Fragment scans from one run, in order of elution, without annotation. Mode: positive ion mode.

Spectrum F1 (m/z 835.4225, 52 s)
>70% | 421.2198
30-70% | 835.4197
10-30% | 437.1934

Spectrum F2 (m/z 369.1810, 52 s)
>70% | 313.1213
30-70% | 369.1813
10-30% | 83.0511 257.0593
<10% | 133.0672 145.1001 173.0970 175.0169 227.0484

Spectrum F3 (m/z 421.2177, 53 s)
>70% | 421.2179
10-30% | 287.1487
<10% | 109.0543 153.0737 197.1178 212.9774 215.1290 240.9922 256.9949 258.9928 275.0118 298.9495 343.1898 361.1895 361.2085 403.3156

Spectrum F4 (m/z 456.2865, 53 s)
>70% | 456.2817
30-70% | 88.1144
<10% | 59.0643 156.1394 337.2098 354.2343 396.2171 421.2595 438.8723 439.3344

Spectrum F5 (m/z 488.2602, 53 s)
>70% | 411.1798 488.2631
30-70% | 119.0858 453.2226 453.2392 471.2415
10-30% | 133.0647 135.0811 337.1673 415.2141
<10% | 74.0993 133.0914 213.0897 277.1064 359.2137 471.2105

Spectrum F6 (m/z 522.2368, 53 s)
>70% | 449.1485
30-70% | 393.0852
10-30% | 337.0235 522.2375
<10% | 260.9928 505.2115

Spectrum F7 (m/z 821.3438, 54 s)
>70% | 437.1925 453.1673
30-70% | 407.1820
10-30% | 407.1349
<10% | 423.1552

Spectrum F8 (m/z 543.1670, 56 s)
>70% | 184.0740 543.1736
30-70% | 487.0995
10-30% | 185.0759 470.1226 525.3195 526.1794
<10% | 104.1084 105.1107 124.9991 437.1829 456.2927 469.1215 483.1488 483.1695 525.8857

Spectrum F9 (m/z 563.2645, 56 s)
>70% | 563.2675
10-30% | 59.0636
<10% | 59.0730 195.0370 323.3037 399.0215 437.1918 503.1129 503.1298 503.1569 527.0887

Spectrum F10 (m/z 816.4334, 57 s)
>70% | 415.2131
30-70% | 251.1290 385.2013 432.2379
10-30% | 119.0861 263.1263 402.2253 439.2450 457.2624 474.2852 616.1837
<10% | 133.0633 261.1089 281.1366 397.1901 437.1903 438.1904 456.2743 474.1411 617.1759 756.1011

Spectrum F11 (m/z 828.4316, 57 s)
>70% | 397.1995 414.2258
30-70% | 415.2077 432.2422 828.4292
10-30% | 119.0866 263.1260
<10% | 281.1439 372.3194 397.2367 416.2176 422.2131 424.1487 424.1593 425.2185 443.2355 460.2775 616.1735 616.1928 617.1987 768.2064

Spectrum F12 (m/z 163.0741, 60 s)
>70% | 77.0400 105.0344
<10% | 51.0246 51.0359 147.0800

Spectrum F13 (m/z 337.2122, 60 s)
>70% | 337.2144
10-30% | 216.9507
<10% | 98.9739 119.0888 123.1165 133.0647 159.1151 187.1124 214.9501 217.0389 274.9673 277.1469 302.2280 319.2457 319.2643

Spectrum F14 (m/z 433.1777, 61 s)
>70% | 416.2141
30-70% | 119.0855
10-30% | 120.0890 135.0807 282.1433
<10% | 136.0832 281.1355 415.2120 433.1801

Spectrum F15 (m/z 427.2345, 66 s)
>70% | 427.2372
10-30% | 59.0631
<10% | 119.0844 217.9454 410.3174

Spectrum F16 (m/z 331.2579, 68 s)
>70% | 149.0224 314.1445
30-70% | 91.0561 92.0583 150.0260 206.0871
10-30% | 205.0842 331.2599
<10% | 65.0399 98.9817 122.0344 240.0725 295.2090 295.2347 313.2003

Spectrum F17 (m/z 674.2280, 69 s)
>70% | 614.1809
10-30% | 616.1758

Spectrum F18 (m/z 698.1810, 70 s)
>70% | 638.1589
30-70% | 656.1741 698.1843
10-30% | 521.1459 594.1735 616.1777 638.1353
<10% | 521.1298 557.1826 559.6072 612.1780 616.1642 654.1403 656.1440 656.2120

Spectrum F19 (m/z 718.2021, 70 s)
>70% | 616.1763
10-30% | 718.1944

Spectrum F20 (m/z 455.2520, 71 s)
>70% | 455.2525
30-70% | 59.0633

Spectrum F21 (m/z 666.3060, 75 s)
>70% | 666.3060
30-70% | 606.2867
10-30% | 520.3389
<10% | 104.1090 184.0735 282.0351 367.1885 367.2047 503.1820 503.1978 520.3868 550.2565 550.2860 562.2703 584.2883

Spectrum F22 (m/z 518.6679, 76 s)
>70% | 184.0723
30-70% | 104.1077 119.0872 415.2106 421.3481 459.2463 469.2605 501.2583
10-30% | 135.0787 397.1815 415.1988 438.3859 455.1753 476.3198 501.2725
<10% | 263.1236

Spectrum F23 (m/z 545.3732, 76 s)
>70% | 184.0733
30-70% | 527.3313
10-30% | 104.1079 185.0764
<10% | 86.0981 105.1105 124.9997 543.6002

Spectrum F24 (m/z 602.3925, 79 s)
>70% | 544.3391
10-30% | 184.0726
<10% | 526.3264 602.3929

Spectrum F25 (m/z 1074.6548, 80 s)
>70% | 1074.6544
10-30% | 1063.6713
<10% | 104.1100 184.0709 502.3200 520.3405 534.3549 542.3212 544.3372 566.3213 814.9902 1039.6674 1061.6521 1062.6515 1063.6127 1064.6367

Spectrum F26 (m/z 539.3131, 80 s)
>70% | 539.3149
10-30% | 502.3292
<10% | 86.0984 104.1080 162.9469 163.0179 184.0721 192.9575 240.0981 319.1969 337.2767 346.0134 371.1798 439.1988 443.1877 443.2565 455.1860 473.1978 499.2136 500.7649 502.2577 509.7764 520.3391 537.5679 537.5913

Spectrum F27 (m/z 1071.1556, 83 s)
>70% | 1071.1461
<10% | 104.1074 544.3342 558.2994 798.9742 799.4821 810.9717 811.4689 811.4957 998.5358 1039.6772

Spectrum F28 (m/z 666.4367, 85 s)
>70% | 666.4303
10-30% | 184.0726 520.3385
<10% | 515.3132 526.3462 527.3134 606.2990

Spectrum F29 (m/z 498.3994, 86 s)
>70% | 184.0734
30-70% | 185.0766 186.0777
<10% | 124.9993 327.1997 480.3336

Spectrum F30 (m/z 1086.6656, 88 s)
>70% | 1086.6578
10-30% | 496.3509 567.3369
<10% | 104.1120 184.0729 496.3281 520.3456 520.3613 534.3014 542.3251 542.3399 544.3548 560.3211 566.3104 616.1707 616.1871 858.4794 1061.6548

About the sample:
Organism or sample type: Rattus norvegicus
Genotype: low capacity runner
Method: reversed phase LC-QTOF
Material: plasma
Feeding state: Fed
Treatment: caloric restriction 40%
Time: 52 weeks of diet
Dataset: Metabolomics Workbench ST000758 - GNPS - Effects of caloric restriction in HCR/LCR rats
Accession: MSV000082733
